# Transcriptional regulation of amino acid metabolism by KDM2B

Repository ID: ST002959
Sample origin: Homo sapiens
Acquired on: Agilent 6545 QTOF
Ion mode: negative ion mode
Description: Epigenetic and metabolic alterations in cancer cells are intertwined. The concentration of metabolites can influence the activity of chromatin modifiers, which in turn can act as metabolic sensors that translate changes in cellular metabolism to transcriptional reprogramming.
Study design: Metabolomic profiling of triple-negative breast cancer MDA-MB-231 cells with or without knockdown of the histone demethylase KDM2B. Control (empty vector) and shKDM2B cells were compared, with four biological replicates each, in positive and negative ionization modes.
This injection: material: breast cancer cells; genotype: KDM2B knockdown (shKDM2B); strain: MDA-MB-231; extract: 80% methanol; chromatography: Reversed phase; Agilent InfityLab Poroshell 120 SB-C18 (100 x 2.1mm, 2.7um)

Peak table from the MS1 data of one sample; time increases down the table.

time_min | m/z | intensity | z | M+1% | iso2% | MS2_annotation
0.95 | 644.2755 | 4.3e5 | 1 | 26 | 6 |
0.98 | 164.9260 | 5.5e5 | - | - | - |
0.99 | 148.9487 | 9.5e5 | 1 | 13 | 48 |
1.00 | 158.9775 | 1.5e7 | 1 | 12 | 15 |
1.00 | 174.9552 | 8.1e6 | 1 | 3 | - |
1.00 | 272.9594 | 4.6e6 | 1 | 26 | 25 |
1.00 | 288.9371 | 3.5e6 | 1 | 14 | 13 |
1.00 | 130.9824 | 1.9e6 | 1 | 14 | 14 |
1.00 | 402.9176 | 1.2e6 | 1 | 31 | 27 |
1.00 | 188.9884 | 1.0e6 | - | - | - |
1.00 | 386.9394 | 8.7e5 | 1 | 38 | 34 |
1.00 | 304.9144 | 6.9e5 | - | - | - |
1.00 | 204.9660 | 6.8e5 | 1 | 5 | - |
1.00 | 418.8947 | 5.2e5 | 1 | 16 | 14 |
1.00 | 170.8322 | 5.2e5 | 1 | 6 | 44 |
1.00 | 262.9304 | 4.8e5 | 1 | 24 | 57 |
1.00 | 218.9992 | 4.6e5 | - | - | - |
1.02 | 356.9240 | 9.6e5 | 1 | 15 | - |
1.02 | 340.9465 | 8.7e5 | - | - | - |
1.02 | 470.9040 | 4.1e5 | - | - | - |
1.04 | 226.9652 | 4.2e6 | 1 | 12 | 13 |
1.04 | 294.9535 | 3.6e6 | 1 | 13 | 12 |
1.04 | 242.9430 | 1.4e6 | - | - | - |
1.04 | 310.9307 | 1.1e6 | - | - | - |
1.04 | 408.9334 | 6.9e5 | - | - | - |
1.04 | 476.9213 | 4.4e5 | - | - | - |
1.04 | 492.8990 | 4.2e5 | - | - | - |
1.04 | 612.8964 | 3.9e5 | - | - | - |
1.05 | 362.9408 | 4.7e6 | 1 | 16 | 12 |
1.05 | 430.9287 | 2.0e6 | 1 | 20 | 13 |
1.05 | 142.9950 | 1.9e6 | - | - | - |
1.05 | 498.9166 | 1.6e6 | 1 | 18 | - |
1.05 | 378.9187 | 1.2e6 | - | - | - |
1.05 | 446.9063 | 8.9e5 | - | - | - |
1.05 | 514.8934 | 8.3e5 | - | - | - |
1.05 | 582.8804 | 7.3e5 | - | - | - |
1.05 | 650.8674 | 6.5e5 | 1 | 20 | - |
1.05 | 173.0056 | 6.5e5 | - | - | - |
1.05 | 210.9827 | 4.3e5 | - | - | - |
1.06 | 566.9022 | 1.4e6 | 1 | 19 | 16 |
1.06 | 634.8903 | 1.2e6 | 1 | 23 | 14 |
1.06 | 702.8793 | 9.9e5 | 1 | 32 | 16 |
1.06 | 278.9712 | 8.0e5 | - | - | - |
1.06 | 346.9584 | 7.9e5 | - | - | - |
1.06 | 414.9460 | 7.7e5 | - | - | - |
1.06 | 482.9328 | 7.1e5 | - | - | - |
1.06 | 770.8665 | 6.5e5 | 1 | 35 | - |
1.06 | 550.9217 | 6.1e5 | - | - | - |
1.06 | 718.8553 | 6.1e5 | 1 | 25 | - |
1.06 | 747.8673 | 5.6e5 | 1 | 47 | - |
1.06 | 781.8624 | 5.4e5 | - | - | - |
1.06 | 679.8809 | 5.3e5 | 1 | 54 | - |
1.06 | 838.8527 | 5.1e5 | 1 | 24 | - |
1.06 | 618.9097 | 5.1e5 | - | - | - |
1.06 | 687.8704 | 4.5e5 | - | - | - |
1.06 | 755.8585 | 3.9e5 | - | - | - |
1.07 | 316.9474 | 1.9e7 | 1 | 5 | 2 |
1.07 | 248.9600 | 1.9e7 | 1 | 5 | 2 |
1.07 | 384.9354 | 1.5e7 | 1 | 7 | - |
1.07 | 452.9233 | 1.4e7 | 1 | 9 | - |
1.07 | 520.9113 | 1.2e7 | 1 | 10 | 4 |
1.07 | 588.8978 | 1.1e7 | 1 | 11 | 3 |
1.07 | 656.8861 | 8.7e6 | 1 | 13 | 3 |
1.07 | 180.9721 | 8.2e6 | 1 | 3 | 1 |
1.07 | 724.8727 | 7.1e6 | 1 | 13 | - |
1.07 | 792.8612 | 4.9e6 | 1 | 15 | 4 |
1.07 | 860.8456 | 3.1e6 | - | - | - |
1.07 | 928.8355 | 1.8e6 | - | - | - |
1.07 | 604.8723 | 1.1e6 | - | - | - |
1.07 | 536.8853 | 1.1e6 | - | - | - |
1.07 | 468.8966 | 1.0e6 | - | - | - |
1.07 | 400.9094 | 9.2e5 | - | - | - |
1.07 | 672.8611 | 9.1e5 | - | - | - |
1.07 | 740.8458 | 8.3e5 | 1 | 17 | - |
1.07 | 332.9221 | 8.1e5 | - | - | - |
1.07 | 766.8537 | 6.9e5 | 1 | 18 | - |
1.07 | 808.8326 | 5.9e5 | - | - | - |
1.07 | 713.8769 | 5.5e5 | - | - | - |
1.07 | 876.8213 | 4.7e5 | - | - | - |
1.07 | 789.8524 | 4.2e5 | - | - | - |
1.07 | 686.8958 | 4.2e5 | - | - | - |
1.08 | 112.9842 | 4.2e7 | 1 | 2 | 1 |
1.08 | 338.9885 | 3.8e6 | 1 | 9 | - |
1.08 | 360.9710 | 9.6e5 | - | - | - |
1.08 | 428.9584 | 7.3e5 | - | - | - |
1.08 | 264.9343 | 5.4e5 | - | - | - |
1.09 | 254.9259 | 7.4e6 | - | - | - |
1.09 | 176.9350 | 5.4e6 | - | - | - |
1.09 | 300.9323 | 2.9e6 | - | - | - |
1.09 | 266.9055 | 8.2e5 | - | - | - |
1.09 | 406.8764 | 4.3e5 | - | - | - |
1.11 | 96.9681 | 6.9e7 | - | - | - |
1.11 | 164.9561 | 1.7e7 | - | - | - |
1.11 | 232.9438 | 6.5e6 | - | - | - |
1.11 | 194.9457 | 6.2e6 | - | - | - |
1.11 | 284.9161 | 5.3e6 | - | - | - |
1.11 | 352.9033 | 2.6e6 | - | - | - |
1.11 | 198.9173 | 1.7e6 | - | - | - |
1.11 | 142.9740 | 1.6e6 | - | - | - |
1.11 | 306.9189 | 1.2e6 | - | - | - |
1.12 | 154.9270 | 1.8e7 | - | - | - |
1.12 | 216.9278 | 1.1e7 | - | - | - |
1.12 | 102.9554 | 9.6e6 | - | - | - |
1.12 | 156.9243 | 5.9e6 | - | - | - |
1.12 | 274.8868 | 4.5e6 | - | - | - |
1.12 | 222.9152 | 4.5e6 | - | - | - |
1.12 | 104.9524 | 3.1e6 | - | - | - |
1.12 | 244.8974 | 2.4e6 | - | - | - |
1.12 | 342.8742 | 2.4e6 | - | - | - |
1.12 | 302.8566 | 1.6e6 | - | - | - |
1.12 | 224.9125 | 1.3e6 | - | - | - |
1.12 | 228.9025 | 1.0e6 | - | - | - |
1.12 | 288.8589 | 9.6e5 | - | - | - |
1.12 | 304.8536 | 9.2e5 | - | - | - |
1.12 | 246.8948 | 8.9e5 | - | - | - |
1.12 | 360.8155 | 8.6e5 | - | - | - |
1.12 | 170.9434 | 7.5e5 | - | - | - |
1.12 | 230.8995 | 7.0e5 | - | - | - |
1.12 | 362.8118 | 6.7e5 | - | - | - |
1.13 | 212.8863 | 5.0e6 | - | - | - |
1.13 | 272.8427 | 3.0e6 | - | - | - |
1.13 | 234.8685 | 2.9e6 | - | - | - |
1.13 | 236.8656 | 1.8e6 | - | - | - |
1.13 | 292.8272 | 1.4e6 | - | - | - |
1.13 | 294.8239 | 1.2e6 | - | - | - |
1.13 | 340.8297 | 9.3e5 | - | - | - |
1.13 | 398.7884 | 5.5e5 | - | - | - |
1.13 | 648.6152 | 3.8e5 | - | - | - |
1.14 | 439.7221 | 3.8e5 | - | - | - |
1.19 | 278.8298 | 6.1e6 | - | - | - |
1.19 | 220.8702 | 2.8e6 | - | - | - |
1.19 | 108.9004 | 1.3e6 | - | - | - |
1.19 | 512.6612 | 1.2e6 | - | - | - |
1.19 | 286.7725 | 1.0e6 | - | - | - |
1.19 | 568.6232 | 9.1e5 | - | - | - |
1.19 | 572.6193 | 8.1e5 | - | - | - |
1.19 | 630.5787 | 5.3e5 | - | - | - |
1.19 | 804.4513 | 4.2e5 | - | - | - |
1.19 | 224.8188 | 4.0e5 | - | - | - |
1.20 | 92.9266 | 8.2e7 | - | - | - |
1.20 | 94.9235 | 5.6e7 | - | - | - |
1.20 | 268.8012 | 1.6e7 | - | - | - |
1.20 | 266.8041 | 1.0e7 | - | - | - |
1.20 | 270.7981 | 1.0e7 | - | - | - |
1.20 | 150.8855 | 9.5e6 | - | - | - |
1.20 | 152.8824 | 9.3e6 | - | - | - |
1.20 | 210.8417 | 7.4e6 | - | - | - |
1.20 | 208.8444 | 5.5e6 | - | - | - |
1.20 | 326.7589 | 5.4e6 | - | - | - |
1.20 | 276.8322 | 4.9e6 | - | - | - |
1.20 | 336.7883 | 3.4e6 | - | - | - |
1.20 | 280.8266 | 3.1e6 | - | - | - |
1.20 | 218.8733 | 3.1e6 | - | - | - |
1.20 | 444.6742 | 2.7e6 | - | - | - |
1.20 | 442.6775 | 2.5e6 | - | - | - |
1.20 | 560.5919 | 2.5e6 | 1 | 9 | 92 |
1.20 | 334.7908 | 2.0e6 | - | - | - |
1.20 | 338.7857 | 2.0e6 | - | - | - |
1.20 | 394.7473 | 2.0e6 | - | - | - |
1.20 | 452.7060 | 2.0e6 | - | - | - |
1.20 | 454.7023 | 1.7e6 | - | - | - |
1.20 | 284.7746 | 1.7e6 | - | - | - |
1.20 | 410.7411 | 1.7e6 | - | - | - |
1.20 | 160.9143 | 1.6e6 | - | - | - |
1.20 | 396.7445 | 1.5e6 | - | - | - |
1.20 | 510.6651 | 1.4e6 | - | - | - |
1.20 | 468.6999 | 1.3e6 | - | - | - |
1.20 | 570.6206 | 1.3e6 | - | - | - |
1.20 | 528.6563 | 1.2e6 | 1 | 18 | - |
1.20 | 352.7837 | 1.1e6 | - | - | - |
1.20 | 450.7098 | 1.1e6 | - | - | - |
1.20 | 392.7508 | 1.1e6 | - | - | - |
1.20 | 412.7380 | 1.0e6 | - | - | - |
1.20 | 162.9114 | 1.0e6 | - | - | - |
1.20 | 564.5856 | 1.0e6 | - | - | - |
1.20 | 346.8174 | 1.0e6 | - | - | - |
1.20 | 222.8677 | 1.0e6 | - | - | - |
1.20 | 618.5513 | 1.0e6 | - | - | - |
1.20 | 408.7450 | 9.6e5 | - | - | - |
1.20 | 456.6998 | 9.5e5 | - | - | - |
1.20 | 110.8975 | 9.4e5 | - | - | - |
1.20 | 282.7773 | 9.3e5 | - | - | - |
1.20 | 620.5476 | 8.7e5 | - | - | - |
1.20 | 228.9023 | 8.5e5 | - | - | - |
1.20 | 794.4253 | 8.0e5 | - | - | - |
1.20 | 796.4200 | 7.7e5 | - | - | - |
1.20 | 344.7302 | 7.6e5 | - | - | - |
1.20 | 342.7339 | 7.5e5 | - | - | - |
1.20 | 792.4274 | 7.4e5 | - | - | - |
1.20 | 576.5651 | 7.1e5 | - | - | - |
1.20 | 402.6893 | 6.9e5 | - | - | - |
1.20 | 628.5803 | 6.7e5 | - | - | - |
1.20 | 678.5056 | 6.2e5 | - | - | - |
1.20 | 518.6073 | 6.2e5 | - | - | - |
1.20 | 578.5632 | 6.1e5 | - | - | - |
1.20 | 466.7039 | 6.1e5 | 1 | 30 | - |
1.20 | 566.6280 | 6.1e5 | - | - | - |
1.20 | 676.5085 | 6.1e5 | - | - | - |
1.20 | 544.6259 | 6.0e5 | - | - | - |
1.20 | 642.5770 | 5.9e5 | 1 | 28 | - |
1.20 | 626.5823 | 5.9e5 | - | - | - |
1.20 | 573.6028 | 5.7e5 | - | - | - |
1.20 | 616.5531 | 5.6e5 | - | - | - |
1.20 | 464.7329 | 5.5e5 | - | - | - |
1.20 | 230.8993 | 5.4e5 | - | - | - |
1.20 | 400.6924 | 5.4e5 | - | - | - |
1.20 | 458.6506 | 5.4e5 | - | - | - |
1.20 | 354.7798 | 5.3e5 | - | - | - |
1.20 | 460.6480 | 5.3e5 | - | - | - |
1.20 | 574.5688 | 5.2e5 | - | - | - |
1.20 | 516.6112 | 4.9e5 | - | - | - |
1.20 | 543.6264 | 4.8e5 | - | - | - |
1.20 | 472.6947 | 4.7e5 | - | - | - |
1.20 | 226.8160 | 4.7e5 | - | - | - |
1.20 | 602.5868 | 4.7e5 | - | - | - |
1.20 | 810.3982 | 4.7e5 | - | - | - |
1.20 | 524.6612 | 4.6e5 | - | - | - |
1.20 | 686.5393 | 4.2e5 | - | - | - |
1.20 | 798.4165 | 4.1e5 | - | - | - |
1.20 | 680.5021 | 4.0e5 | - | - | - |
1.20 | 557.6364 | 4.0e5 | - | - | - |
1.20 | 702.5343 | 3.9e5 | - | - | - |
1.20 | 624.5868 | 3.9e5 | - | - | - |
1.20 | 660.5476 | 3.8e5 | - | - | - |
1.21 | 384.7179 | 3.2e6 | - | - | - |
1.21 | 386.7154 | 3.2e6 | - | - | - |
1.21 | 324.7624 | 3.0e6 | - | - | - |
1.21 | 502.6339 | 2.9e6 | - | - | - |
1.21 | 500.6357 | 2.2e6 | - | - | - |
1.21 | 504.6305 | 2.0e6 | - | - | - |
1.21 | 558.5947 | 1.8e6 | - | - | - |
1.21 | 382.7217 | 1.4e6 | - | - | - |
1.21 | 526.6587 | 1.2e6 | - | - | - |
1.21 | 440.6790 | 1.1e6 | - | - | - |
1.21 | 470.6978 | 1.1e6 | - | - | - |
1.21 | 644.5747 | 9.5e5 | 1 | 21 | 57 |
1.21 | 586.6155 | 9.4e5 | 1 | 22 | 74 |
1.21 | 485.6671 | 9.0e5 | - | - | - |
1.21 | 350.7857 | 8.8e5 | - | - | - |
1.21 | 584.6192 | 8.4e5 | 1 | 30 | - |
1.21 | 508.6700 | 8.1e5 | - | - | - |
1.21 | 486.6661 | 7.6e5 | - | - | - |
1.21 | 498.6390 | 6.5e5 | - | - | - |
1.21 | 515.6451 | 6.5e5 | - | - | - |
1.21 | 487.6632 | 6.5e5 | 1 | 42 | - |
1.21 | 397.7306 | 5.9e5 | - | - | - |
1.21 | 556.5969 | 4.9e5 | - | - | - |
1.21 | 399.7262 | 4.6e5 | - | - | - |
1.21 | 484.6681 | 4.4e5 | - | - | - |
1.21 | 545.6230 | 4.1e5 | - | - | - |
1.21 | 369.7488 | 3.8e5 | - | - | - |
1.22 | 330.8015 | 4.6e6 | - | - | - |
1.22 | 388.7594 | 3.8e6 | - | - | - |
1.22 | 506.6746 | 1.0e6 | - | - | - |
1.22 | 320.9342 | 6.6e5 | - | - | - |
1.22 | 318.9375 | 5.5e5 | - | - | - |
1.22 | 404.7338 | 4.9e5 | - | - | - |
1.22 | 401.8589 | 4.5e5 | - | - | - |
1.22 | 393.9080 | 4.5e5 | - | - | - |
1.22 | 399.8626 | 4.4e5 | - | - | - |
1.22 | 436.8519 | 4.4e5 | - | - | - |
1.22 | 494.8114 | 3.9e5 | - | - | - |
1.23 | 215.0324 | 1.1e8 | 1 | 7 | 34 |
1.23 | 145.0607 | 1.1e7 | - | - | - |
1.23 | 272.8426 | 6.6e6 | - | - | - |
1.23 | 124.0061 | 2.7e6 | - | - | - |
1.23 | 225.9856 | 2.1e6 | 1 | 5 | 31 |
1.23 | 450.7594 | 1.6e6 | - | - | - |
1.23 | 213.0166 | 1.6e6 | - | - | - |
1.23 | 203.0197 | 1.5e6 | - | - | - |
1.23 | 260.9788 | 1.3e6 | - | - | - |
1.23 | 283.9446 | 9.8e5 | - | - | - |
1.23 | 181.9650 | 9.0e5 | - | - | - |
1.23 | 262.9757 | 8.4e5 | - | - | - |
1.23 | 181.0374 | 8.1e5 | - | - | - |
1.23 | 403.9031 | 7.2e5 | - | - | - |
1.23 | 220.0320 | 7.1e5 | - | - | - |
1.23 | 285.9416 | 6.1e5 | - | - | - |
1.23 | 219.0446 | 5.9e5 | - | - | - |
1.23 | 395.9533 | 5.6e5 | - | - | - |
1.23 | 380.9383 | 4.8e5 | - | - | - |
1.23 | 205.0168 | 4.6e5 | - | - | - |
1.24 | 154.9270 | 3.1e7 | - | - | - |
1.24 | 212.8862 | 1.0e7 | - | - | - |
1.24 | 156.9242 | 1.0e7 | - | - | - |
1.24 | 204.0035 | 4.4e6 | - | - | - |
1.24 | 334.8431 | 2.6e6 | - | - | - |
1.24 | 392.8020 | 2.4e6 | - | - | - |
1.24 | 126.9038 | 1.8e6 | - | - | - |
1.24 | 168.0420 | 1.8e6 | - | - | - |
1.24 | 206.0010 | 1.3e6 | - | - | - |
1.24 | 248.8630 | 1.2e6 | - | - | - |
1.24 | 250.8605 | 1.1e6 | - | - | - |
1.24 | 132.0290 | 1.0e6 | - | - | - |
1.24 | 280.0359 | 9.4e5 | - | - | - |
1.24 | 323.9630 | 8.1e5 | - | - | - |
1.24 | 345.9445 | 8.0e5 | - | - | - |
1.24 | 292.0720 | 7.5e5 | - | - | - |
1.24 | 367.1049 | 7.3e5 | - | - | - |
1.24 | 179.0552 | 7.0e5 | - | - | - |
1.24 | 118.0495 | 6.6e5 | - | - | - |
1.24 | 261.9633 | 6.0e5 | - | - | - |
1.24 | 512.7596 | 5.9e5 | - | - | - |
1.24 | 265.0207 | 5.6e5 | - | - | - |
1.24 | 245.0431 | 5.6e5 | - | - | - |
1.24 | 381.9221 | 4.8e5 | - | - | - |
1.24 | 243.0381 | 4.6e5 | - | - | - |
1.24 | 392.9498 | 4.6e5 | - | - | - |
1.24 | 405.9003 | 4.3e5 | - | - | - |
1.24 | 337.9944 | 4.0e5 | - | - | - |
1.24 | 187.0369 | 3.9e5 | - | - | - |
1.24 | 378.0126 | 3.9e5 | - | - | - |
1.24 | 474.7863 | 3.9e5 | - | - | - |
1.25 | 96.9681 | 8.0e7 | 1 | 0 | 1 |
1.25 | 146.0447 | 3.0e7 | 1 | 6 | 1 |
1.25 | 132.9450 | 1.6e7 | - | - | - |
1.25 | 216.9277 | 1.3e7 | - | - | - |
1.25 | 274.8868 | 8.2e6 | - | - | - |
1.25 | 336.8877 | 4.8e6 | - | - | - |
1.25 | 332.8456 | 4.4e6 | - | - | - |
1.25 | 266.0050 | 3.8e6 | 1 | 7 | - |
1.25 | 277.0331 | 3.4e6 | 1 | 6 | - |
1.25 | 394.8459 | 3.3e6 | - | - | - |
1.25 | 276.8837 | 2.7e6 | - | - | - |
1.25 | 434.8648 | 2.2e6 | - | - | - |
1.25 | 244.0222 | 1.9e6 | - | - | - |
1.25 | 452.8042 | 1.6e6 | - | - | - |
1.25 | 252.9052 | 1.4e6 | - | - | - |
1.25 | 128.0340 | 1.4e6 | - | - | - |
1.25 | 385.9636 | 1.3e6 | - | - | - |
1.25 | 136.9164 | 1.3e6 | - | - | - |
1.25 | 334.9914 | 1.3e6 | - | - | - |
1.25 | 102.0546 | 1.2e6 | - | - | - |
1.25 | 363.9820 | 1.1e6 | - | - | - |
1.25 | 287.9866 | 1.1e6 | - | - | - |
1.25 | 396.9922 | 1.1e6 | - | - | - |
1.25 | 396.8420 | 9.9e5 | - | - | - |
1.25 | 142.9739 | 9.8e5 | - | - | - |
1.25 | 454.8015 | 9.3e5 | - | - | - |
1.25 | 514.8054 | 9.0e5 | - | - | - |
1.25 | 576.8046 | 8.1e5 | - | - | - |
1.25 | 310.8642 | 8.0e5 | - | - | - |
1.25 | 170.9009 | 6.1e5 | - | - | - |
1.25 | 443.9216 | 5.6e5 | - | - | - |
1.25 | 254.9018 | 5.5e5 | - | - | - |
1.25 | 407.9455 | 5.1e5 | - | - | - |
1.25 | 572.7624 | 4.9e5 | - | - | - |
1.25 | 312.8610 | 4.7e5 | - | - | - |
1.25 | 505.9227 | 4.7e5 | - | - | - |
1.25 | 326.1094 | 4.5e5 | - | - | - |
1.25 | 256.8760 | 4.4e5 | - | - | - |
1.25 | 138.9134 | 4.2e5 | - | - | - |
1.25 | 290.8611 | 4.0e5 | - | - | - |
1.25 | 454.9504 | 4.0e5 | - | - | - |
1.25 | 483.9407 | 3.9e5 | - | - | - |
1.25 | 196.8420 | 3.9e5 | - | - | - |
1.26 | 194.9456 | 1.4e7 | - | - | - |
1.26 | 135.0287 | 5.6e6 | 1 | 4 | - | C4H7O5-
1.26 | 314.9049 | 5.5e6 | - | - | - |
1.26 | 176.9351 | 4.8e6 | - | - | - |
1.26 | 456.8457 | 1.7e6 | - | - | - |
1.26 | 412.8831 | 1.6e6 | - | - | - |
1.26 | 292.9234 | 1.5e6 | - | - | - |
1.26 | 198.9172 | 1.5e6 | - | - | - |
1.26 | 554.8238 | 8.7e5 | - | - | - |
1.26 | 307.1151 | 5.6e5 | - | - | - |
1.26 | 80.9734 | 5.3e5 | - | - | - |
1.26 | 696.7640 | 3.9e5 | - | - | - |
1.29 | 197.0216 | 5.6e5 | - | - | - |
1.29 | 195.9914 | 5.6e5 | - | - | - |
1.30 | 82.9526 | 4.5e6 | - | - | - |
1.30 | 84.9496 | 2.0e6 | - | - | - |
1.30 | 130.0609 | 1.1e6 | - | - | - |
1.30 | 166.0379 | 7.8e5 | - | - | - |
1.30 | 88.0389 | 7.7e5 | - | - | - |
1.31 | 256.0593 | 9.2e6 | 1 | 9 | 35 |
1.31 | 308.0988 | 9.7e5 | 1 | 13 | - |
1.31 | 166.9741 | 7.6e5 | - | - | - |
1.31 | 184.9846 | 6.1e5 | - | - | - |
1.32 | 197.8070 | 1.5e6 | - | - | - |
1.32 | 304.0446 | 1.0e6 | 1 | 9 | 30 |
1.32 | 402.0116 | 4.6e5 | - | - | - |
1.33 | 195.8100 | 1.2e6 | - | - | - |
1.33 | 207.0073 | 8.2e5 | - | - | - |
1.33 | 199.8042 | 7.7e5 | - | - | - |
1.33 | 160.8407 | 6.3e5 | - | - | - |
1.33 | 162.8379 | 6.0e5 | - | - | - |
1.33 | 192.0329 | 4.4e5 | - | - | - |
1.34 | 168.9898 | 5.3e5 | - | - | - |
1.36 | 338.9885 | 9.1e5 | - | - | - |
1.36 | 161.0444 | 7.0e5 | - | - | - |
1.36 | 726.0337 | 5.6e5 | 1 | 23 | 7 |
1.36 | 748.0173 | 5.3e5 | 1 | 18 | - |
1.37 | 606.0748 | 1.3e7 | 1 | 19 | 5 |
1.37 | 628.0569 | 3.4e6 | 1 | 20 | 5 |
1.37 | 686.0173 | 1.1e6 | 1 | 30 | 32 |
1.37 | 743.9735 | 4.3e5 | 1 | 29 | 52 |
1.38 | 347.0749 | 9.9e5 | 1 | 13 | 30 |
1.40 | 377.0855 | 4.7e5 | 1 | 10 | 35 |
1.41 | 105.0178 | 3.9e6 | 1 | 3 | - |
